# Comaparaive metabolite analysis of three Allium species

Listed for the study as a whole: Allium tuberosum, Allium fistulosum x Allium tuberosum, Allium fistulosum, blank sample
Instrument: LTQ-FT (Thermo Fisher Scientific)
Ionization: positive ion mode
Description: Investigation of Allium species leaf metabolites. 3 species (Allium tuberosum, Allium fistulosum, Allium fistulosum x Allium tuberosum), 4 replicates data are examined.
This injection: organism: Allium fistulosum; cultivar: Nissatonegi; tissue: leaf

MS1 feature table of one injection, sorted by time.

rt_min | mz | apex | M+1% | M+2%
13.57 | 198.185 | 1.3e4 | - | -
13.60 | 235.182 | 1.7e4 | - | -
13.63 | 142.097 | 3.2e4 | - | -
13.63 | 810.446 | 1.1e4 | - | -
13.66 | 1146.746 | 1.7e4 | - | -
13.69 | 282.154 | 8.2e4 | - | -
13.69 | 142.098 | 2.7e4 | - | -
13.69 | 377.041 | 2.2e4 | - | -
13.69 | 286.139 | 1.9e4 | - | -
13.69 | 389.111 | 1.5e4 | - | -
13.78 | 540.611 | 2.8e4 | - | -
13.78 | 812.417 | 1.4e4 | - | -
13.81 | 232.980 | 1.9e4 | - | -
13.81 | 308.269 | 1.3e4 | - | -
13.81 | 274.001 | 1.1e4 | - | -
13.85 | 168.102 | 2.4e4 | - | -
13.85 | 629.192 | 1.3e4 | - | -
13.88 | 142.097 | 3.2e4 | - | -
13.88 | 360.132 | 2.1e4 | - | -
13.88 | 268.061 | 1.8e4 | - | -
13.88 | 810.431 | 1.8e4 | - | -
13.90 | 270.154 | 1.9e4 | - | -
13.93 | 195.088 | 2.8e4 | - | -
13.93 | 508.187 | 1.1e4 | - | -
13.96 | 241.074 | 1.8e4 | - | -
13.96 | 302.020 | 1.0e4 | - | -
14.05 | 224.012 | 5.4e4 | - | -
14.05 | 224.185 | 1.9e4 | - | -
14.05 | 381.035 | 1.5e4 | - | -
14.05 | 1103.698 | 1.3e4 | - | -
14.08 | 266.232 | 4.1e4 | - | -
14.08 | 308.269 | 1.2e4 | - | -
14.11 | 377.041 | 2.1e4 | - | -
14.11 | 470.356 | 1.7e4 | - | -
14.11 | 378.039 | 1.2e4 | - | -
14.17 | 811.917 | 4.3e4 | - | -
14.17 | 227.983 | 2.9e4 | - | -
14.17 | 556.171 | 1.5e4 | - | -
14.23 | 195.087 | 2.9e4 | - | -
14.23 | 324.069 | 1.5e4 | - | -
14.29 | 538.147 | 1.7e4 | - | -
14.29 | 810.891 | 1.3e4 | - | -
14.32 | 380.032 | 6.2e4 | - | -
14.35 | 224.011 | 5.2e4 | - | -
14.35 | 266.232 | 3.4e4 | - | -
14.35 | 344.083 | 1.5e4 | - | -
14.35 | 810.949 | 1.1e4 | - | -
14.38 | 306.999 | 7.3e4 | 12 | -
14.38 | 241.074 | 1.9e4 | - | -
14.41 | 609.299 | 1.5e4 | - | -
14.41 | 610.260 | 1.0e4 | - | -
14.44 | 279.159 | 1.1e4 | - | -
14.44 | 190.071 | 1.1e4 | - | -
14.47 | 142.097 | 3.8e4 | - | -
14.47 | 302.020 | 1.3e4 | - | -
14.50 | 224.012 | 6.7e4 | - | -
14.50 | 249.206 | 3.6e4 | - | -
14.50 | 378.026 | 1.2e4 | - | -
14.52 | 274.006 | 8.2e4 | - | -
14.52 | 540.611 | 2.4e4 | - | -
14.52 | 198.185 | 2.0e4 | - | -
14.55 | 378.039 | 1.4e4 | - | -
14.58 | 235.182 | 1.6e4 | - | -
14.61 | 142.097 | 3.6e4 | - | -
14.61 | 540.945 | 2.2e4 | - | -
14.61 | 818.411 | 1.4e4 | - | -
14.61 | 811.435 | 1.3e4 | - | -
14.61 | 470.356 | 1.2e4 | - | -
14.64 | 274.006 | 7.7e4 | - | -
14.64 | 306.999 | 5.5e4 | - | -
14.64 | 377.041 | 2.6e4 | - | -
14.64 | 239.212 | 1.1e4 | - | -
14.67 | 380.023 | 1.0e4 | - | -
14.70 | 224.011 | 6.3e4 | - | -
14.70 | 558.585 | 1.1e4 | - | -
14.76 | 224.185 | 1.8e4 | - | -
14.80 | 610.293 | 1.5e4 | - | -
14.83 | 306.998 | 4.9e4 | - | -
14.86 | 166.084 | 3.2e4 | - | -
14.86 | 555.174 | 1.6e4 | - | -
14.86 | 235.171 | 1.4e4 | - | -
14.86 | 810.447 | 1.3e4 | - | -
14.89 | 166.085 | 4.2e4 | - | -
14.89 | 582.206 | 1.8e4 | - | -
14.89 | 609.241 | 1.1e4 | - | -
14.92 | 628.222 | 4.9e4 | - | -
14.92 | 307.037 | 2.0e4 | - | -
15.03 | 224.011 | 7.4e4 | - | -
15.03 | 469.353 | 4.3e4 | - | -
15.12 | 266.232 | 6.6e4 | 19 | -
15.12 | 142.097 | 5.6e4 | - | -
15.12 | 224.185 | 2.4e4 | - | -
15.15 | 195.087 | 2.7e4 | - | -
15.22 | 628.193 | 3.3e4 | - | -
15.22 | 381.035 | 1.6e4 | - | -
15.22 | 179.874 | 1.4e4 | - | -
15.25 | 296.170 | 4.8e4 | - | -
15.25 | 396.089 | 4.7e4 | - | -
15.25 | 610.259 | 1.1e4 | - | -
15.34 | 251.061 | 1.5e4 | - | -
15.34 | 656.224 | 1.1e4 | - | -
15.37 | 555.174 | 1.3e4 | - | -
15.37 | 810.948 | 1.2e4 | - | -
15.40 | 818.410 | 1.2e4 | - | -
15.40 | 538.147 | 1.0e4 | - | -
15.45 | 203.139 | 7.3e4 | - | -
15.45 | 354.070 | 1.9e4 | - | -
15.48 | 810.894 | 1.9e4 | - | -
15.48 | 308.269 | 1.1e4 | - | -
15.51 | 537.149 | 4.0e4 | - | -
15.51 | 810.430 | 2.2e4 | - | -
15.54 | 306.999 | 7.1e4 | - | -
15.60 | 224.012 | 6.4e4 | - | -
15.60 | 382.029 | 1.0e4 | - | -
15.63 | 195.087 | 2.3e4 | - | -
15.63 | 427.040 | 1.3e4 | - | -
15.69 | 444.092 | 7.3e4 | - | -
15.69 | 386.014 | 3.2e4 | - | -
15.72 | 142.097 | 5.1e4 | - | -
15.72 | 236.184 | 2.5e4 | - | -
15.72 | 611.167 | 2.3e4 | - | -
15.72 | 811.435 | 1.4e4 | - | -
15.75 | 818.409 | 1.3e4 | - | -
15.79 | 190.071 | 2.2e4 | - | -
15.79 | 774.232 | 1.9e4 | - | -
15.79 | 324.069 | 1.6e4 | - | -
15.82 | 434.583 | 6.9e4 | - | -
15.82 | 208.082 | 1.8e4 | - | -
15.85 | 554.110 | 7.2e4 | - | -
15.85 | 812.416 | 1.6e4 | - | -
15.88 | 241.074 | 6.9e4 | - | -
15.88 | 391.284 | 2.2e4 | - | -
15.88 | 223.063 | 1.3e4 | - | -
15.88 | 556.171 | 1.1e4 | - | -
15.91 | 389.111 | 1.2e4 | - | -
15.91 | 378.029 | 1.1e4 | - | -
15.94 | 444.092 | 7.0e4 | - | -
15.94 | 432.020 | 2.1e4 | - | -
15.94 | 1120.725 | 1.5e4 | - | -
15.97 | 386.015 | 6.2e4 | 19 | -
15.97 | 249.206 | 3.9e4 | - | -
15.97 | 427.041 | 3.1e4 | - | -
15.97 | 460.033 | 2.4e4 | - | -
15.97 | 235.182 | 2.0e4 | - | -
16.00 | 282.101 | 2.9e4 | - | -
16.00 | 315.093 | 2.5e4 | - | -
16.03 | 224.012 | 7.2e4 | - | -
16.03 | 195.088 | 2.8e4 | - | -
16.03 | 810.431 | 2.3e4 | - | -
16.03 | 308.995 | 1.1e4 | - | -
16.06 | 609.258 | 3.9e4 | - | -
16.06 | 558.584 | 2.1e4 | - | -
16.06 | 236.164 | 1.5e4 | - | -
16.09 | 406.923 | 1.3e4 | - | -
16.15 | 142.098 | 3.7e4 | - | -
16.18 | 522.181 | 4.0e4 | - | -
16.18 | 539.626 | 1.5e4 | - | -
16.21 | 224.012 | 6.8e4 | - | -
16.21 | 307.998 | 2.7e4 | - | -
16.21 | 539.610 | 1.8e4 | - | -
16.21 | 419.190 | 1.6e4 | - | -
16.24 | 698.248 | 6.8e4 | 22 | -
16.24 | 487.165 | 2.1e4 | - | -
16.24 | 294.264 | 2.0e4 | - | -
16.24 | 269.808 | 1.6e4 | - | -
16.24 | 582.205 | 1.3e4 | - | -
16.27 | 195.088 | 3.1e4 | - | -
16.30 | 274.006 | 4.8e4 | - | -
16.36 | 1103.699 | 1.4e4 | - | -
16.39 | 267.236 | 1.5e4 | - | -
16.39 | 239.212 | 1.1e4 | - | -
16.42 | 306.998 | 7.2e4 | - | -
16.42 | 470.356 | 1.6e4 | - | -
16.44 | 609.299 | 1.8e4 | - | -
16.44 | 556.172 | 1.3e4 | - | -
16.44 | 810.948 | 1.1e4 | - | -
16.47 | 342.175 | 4.9e4 | - | -
16.50 | 282.100 | 1.9e4 | - | -
16.50 | 198.185 | 1.8e4 | - | -
16.50 | 308.002 | 1.2e4 | - | -
16.53 | 554.110 | 5.5e4 | - | -
16.53 | 142.097 | 5.4e4 | - | -
16.53 | 236.114 | 1.6e4 | - | -
16.53 | 811.434 | 1.1e4 | - | -
16.59 | 469.353 | 4.7e4 | - | -
16.59 | 497.271 | 2.6e4 | - | -
16.62 | 1146.750 | 1.8e4 | - | -
16.62 | 381.035 | 1.4e4 | - | -
16.65 | 274.006 | 4.7e4 | - | -
16.65 | 308.269 | 1.3e4 | - | -
16.68 | 1103.698 | 1.2e4 | - | -
16.71 | 405.598 | 4.6e4 | - | -
16.71 | 715.243 | 3.8e4 | - | -
16.71 | 610.293 | 1.9e4 | - | -
16.74 | 366.212 | 2.6e4 | - | -
16.74 | 629.191 | 1.7e4 | - | -
16.74 | 555.173 | 1.3e4 | - | -
16.77 | 269.812 | 1.6e4 | - | -
16.77 | 810.447 | 1.3e4 | - | -
16.77 | 582.206 | 1.2e4 | - | -
16.80 | 1495.656 | 1.5e4 | - | -
16.83 | 266.232 | 6.5e4 | 26 | -
16.83 | 142.097 | 6.4e4 | - | -
16.83 | 1119.722 | 4.2e4 | 26 | -
16.86 | 324.069 | 1.4e4 | - | -
16.91 | 195.087 | 2.4e4 | - | -
16.91 | 612.165 | 1.2e4 | - | -
16.96 | 410.067 | 5.6e4 | - | -
16.96 | 444.092 | 5.1e4 | - | -
16.96 | 810.373 | 3.9e4 | 50 | -
16.96 | 427.041 | 3.3e4 | - | -
16.96 | 357.061 | 2.9e4 | - | -
16.96 | 302.020 | 2.4e4 | - | -
16.96 | 359.750 | 2.0e4 | - | -
16.96 | 208.082 | 1.8e4 | - | -
16.96 | 190.071 | 1.5e4 | - | -
16.96 | 378.029 | 1.2e4 | - | -
16.99 | 386.015 | 6.9e4 | 23 | -
16.99 | 241.074 | 6.0e4 | - | -
16.99 | 432.020 | 2.5e4 | - | -
16.99 | 315.093 | 2.0e4 | - | -
17.02 | 539.620 | 2.1e4 | - | -
17.02 | 282.101 | 1.9e4 | - | -
17.05 | 306.999 | 8.2e4 | 15 | -
17.05 | 787.192 | 3.9e4 | - | -
17.05 | 387.176 | 2.3e4 | - | -
17.11 | 266.232 | 4.5e4 | - | -
17.11 | 558.584 | 2.0e4 | - | -
17.13 | 810.893 | 1.8e4 | - | -
17.16 | 274.006 | 3.8e4 | - | -
17.16 | 302.020 | 2.0e4 | - | -
17.19 | 380.148 | 6.6e4 | - | -
17.21 | 224.012 | 7.2e4 | - | -
17.21 | 195.088 | 1.5e4 | - | -
17.26 | 284.044 | 2.7e4 | - | -
17.29 | 205.099 | 6.9e4 | - | -
17.29 | 346.048 | 3.5e4 | - | -
17.29 | 376.028 | 2.0e4 | - | -
17.29 | 376.031 | 1.6e4 | - | -
17.29 | 306.993 | 1.1e4 | - | -
17.32 | 607.263 | 2.4e4 | - | -
17.32 | 267.236 | 1.3e4 | - | -
17.35 | 224.186 | 3.0e4 | - | -
17.37 | 236.184 | 3.4e4 | - | -
17.43 | 306.999 | 7.0e4 | - | -
17.43 | 266.232 | 5.2e4 | - | -
17.43 | 810.875 | 3.3e4 | - | -
17.43 | 195.087 | 2.6e4 | - | -
17.43 | 1495.653 | 2.1e4 | - | -
17.46 | 142.097 | 8.4e4 | - | -
17.46 | 227.983 | 2.6e4 | - | -
17.46 | 480.157 | 2.6e4 | - | -
17.49 | 609.290 | 6.2e4 | 31 | -
17.49 | 441.572 | 4.4e4 | - | -
17.55 | 810.447 | 1.4e4 | - | -
17.58 | 313.070 | 3.2e4 | - | -
17.61 | 274.006 | 3.7e4 | - | -
17.64 | 142.097 | 5.6e4 | - | -
17.67 | 359.749 | 1.9e4 | - | -
17.67 | 381.035 | 1.8e4 | - | -
17.67 | 269.812 | 1.6e4 | - | -
17.70 | 629.193 | 1.4e4 | - | -
17.76 | 610.294 | 2.2e4 | - | -
17.79 | 224.011 | 6.2e4 | - | -
17.79 | 646.139 | 2.2e4 | - | -
17.79 | 406.923 | 1.1e4 | - | -
17.82 | 818.271 | 5.2e4 | - | -
17.82 | 470.357 | 2.1e4 | - | -
17.82 | 539.626 | 1.9e4 | - | -
17.82 | 855.161 | 1.9e4 | - | -
17.88 | 366.212 | 8.6e4 | - | -
17.88 | 545.197 | 6.2e4 | - | -
17.88 | 1118.719 | 6.0e4 | - | -
17.88 | 528.170 | 4.2e4 | - | -
17.88 | 349.185 | 3.8e4 | - | -
17.91 | 829.202 | 2.4e4 | - | -
17.91 | 1120.726 | 1.3e4 | - | -
17.91 | 324.069 | 1.1e4 | - | -
17.98 | 224.012 | 7.1e4 | - | -
18.00 | 307.562 | 7.6e4 | - | -
18.04 | 611.162 | 4.8e4 | - | -
18.04 | 1069.997 | 3.5e4 | - | -
18.07 | 572.082 | 7.8e4 | - | -
18.07 | 806.215 | 7.3e4 | - | -
18.07 | 1127.442 | 4.3e4 | - | -
18.07 | 378.029 | 1.3e4 | - | -
18.11 | 198.185 | 2.1e4 | - | -
18.18 | 235.176 | 2.0e4 | - | -
18.21 | 1311.254 | 7.2e4 | - | -
18.21 | 655.626 | 4.1e4 | - | -
18.21 | 1103.701 | 1.5e4 | - | -
18.25 | 236.164 | 1.1e4 | - | -
18.28 | 142.098 | 6.6e4 | - | -
18.28 | 434.583 | 6.1e4 | - | -
18.28 | 558.107 | 5.3e4 | - | -
18.28 | 773.148 | 5.2e4 | - | -
18.28 | 826.125 | 4.2e4 | - | -
18.28 | 227.983 | 2.7e4 | - | -
18.28 | 224.186 | 2.1e4 | - | -
18.28 | 810.449 | 1.4e4 | - | -
18.32 | 1030.780 | 6.8e4 | - | -
18.39 | 1304.371 | 7.9e4 | 81 | -
18.39 | 1295.858 | 7.9e4 | 106 | -
18.39 | 1341.263 | 7.0e4 | 60 | -
18.39 | 142.097 | 6.4e4 | - | -
18.39 | 670.631 | 5.5e4 | - | -
18.39 | 963.240 | 5.1e4 | - | -
18.39 | 663.149 | 3.0e4 | - | -
18.39 | 670.641 | 2.3e4 | 94 | -
18.39 | 227.983 | 2.1e4 | - | -
18.43 | 1132.685 | 2.8e4 | - | -
18.46 | 644.124 | 5.2e4 | - | -
18.49 | 470.120 | 4.3e4 | - | -
18.51 | 810.433 | 2.9e4 | 83 | -
18.51 | 810.950 | 1.8e4 | - | -
18.56 | 560.102 | 2.7e4 | - | -
18.56 | 540.946 | 2.5e4 | - | -
18.56 | 302.020 | 2.1e4 | - | -
18.56 | 559.110 | 1.8e4 | - | -
18.56 | 208.082 | 1.4e4 | - | -
18.59 | 224.012 | 6.8e4 | - | -
18.59 | 609.259 | 3.4e4 | - | -
18.59 | 1132.809 | 2.2e4 | - | -
18.62 | 306.999 | 7.5e4 | - | -
18.62 | 609.290 | 5.9e4 | 32 | 65
18.62 | 1132.932 | 3.2e4 | - | -
18.62 | 469.353 | 3.1e4 | - | -
18.65 | 558.106 | 7.9e4 | - | -
18.68 | 366.212 | 3.8e4 | - | -
18.68 | 349.186 | 3.7e4 | - | -
18.71 | 811.436 | 1.5e4 | - | -
18.75 | 1103.797 | 8.1e4 | 101 | -
18.75 | 574.601 | 4.4e4 | - | -
18.75 | 933.230 | 3.6e4 | - | -
18.75 | 1112.238 | 1.8e4 | - | -
18.75 | 1112.342 | 1.7e4 | - | -
18.75 | 1103.700 | 1.1e4 | - | -
18.78 | 1121.740 | 7.5e4 | - | -
18.78 | 657.624 | 6.0e4 | 66 | -
18.78 | 266.232 | 5.4e4 | - | -
18.78 | 379.038 | 5.1e4 | - | -
18.78 | 567.119 | 3.5e4 | - | -
18.78 | 574.107 | 2.7e4 | - | -
18.78 | 1149.703 | 2.3e4 | - | -
18.78 | 1121.245 | 2.0e4 | - | -
18.78 | 463.130 | 1.9e4 | - | -
18.78 | 378.029 | 1.4e4 | - | -
18.85 | 1148.193 | 5.0e4 | - | -
18.85 | 224.186 | 2.5e4 | - | -
18.88 | 142.097 | 5.8e4 | - | -
18.88 | 241.074 | 2.9e4 | - | -
18.88 | 378.039 | 2.7e4 | - | -
18.91 | 470.120 | 6.8e4 | - | -
18.91 | 1118.800 | 4.9e4 | 93 | -
18.91 | 558.107 | 4.5e4 | - | -
18.91 | 809.655 | 3.7e4 | 81 | -
18.91 | 283.031 | 2.2e4 | - | -
18.91 | 1125.360 | 2.1e4 | 88 | -
18.91 | 470.126 | 1.9e4 | - | -
18.91 | 934.232 | 1.7e4 | - | -
18.91 | 190.071 | 1.5e4 | - | -
18.91 | 472.093 | 1.5e4 | - | -
18.95 | 1125.796 | 4.1e4 | - | -
18.95 | 195.088 | 3.6e4 | - | -
18.95 | 1151.752 | 2.8e4 | - | -
18.95 | 376.032 | 1.7e4 | - | -
18.98 | 1125.329 | 5.9e4 | 51 | -
18.98 | 672.629 | 4.5e4 | 71 | -
18.98 | 1111.313 | 3.7e4 | - | -
18.98 | 249.206 | 3.0e4 | - | -
18.98 | 376.046 | 1.5e4 | - | -
19.01 | 1179.211 | 7.5e4 | 61 | -
19.01 | 224.012 | 6.6e4 | - | -
19.01 | 616.242 | 3.5e4 | - | -
19.01 | 1134.310 | 3.5e4 | - | -
19.01 | 1178.203 | 2.5e4 | - | -
19.01 | 1142.283 | 2.2e4 | - | -
19.01 | 1126.215 | 2.0e4 | - | -
19.01 | 382.029 | 1.3e4 | - | -
19.04 | 349.185 | 4.3e4 | - | -
19.04 | 294.264 | 2.3e4 | - | -
19.11 | 570.218 | 5.2e4 | - | -
19.11 | 373.128 | 3.5e4 | - | -
19.14 | 480.157 | 1.6e4 | - | -
19.20 | 469.353 | 4.2e4 | - | -
19.20 | 357.061 | 3.1e4 | - | -
19.20 | 306.993 | 1.1e4 | - | -
19.22 | 539.620 | 1.7e4 | - | -
19.22 | 333.103 | 1.5e4 | - | -
19.22 | 811.435 | 1.3e4 | - | -
19.28 | 236.184 | 3.2e4 | - | -
19.28 | 227.983 | 2.4e4 | - | -
19.28 | 359.745 | 1.7e4 | - | -
19.30 | 224.012 | 8.5e4 | - | -
19.30 | 609.258 | 4.1e4 | - | -
19.30 | 427.041 | 3.1e4 | - | -
19.30 | 391.284 | 2.3e4 | - | -
19.33 | 432.020 | 1.9e4 | - | -
19.33 | 610.303 | 1.1e4 | - | -
19.35 | 389.217 | 7.1e4 | - | -
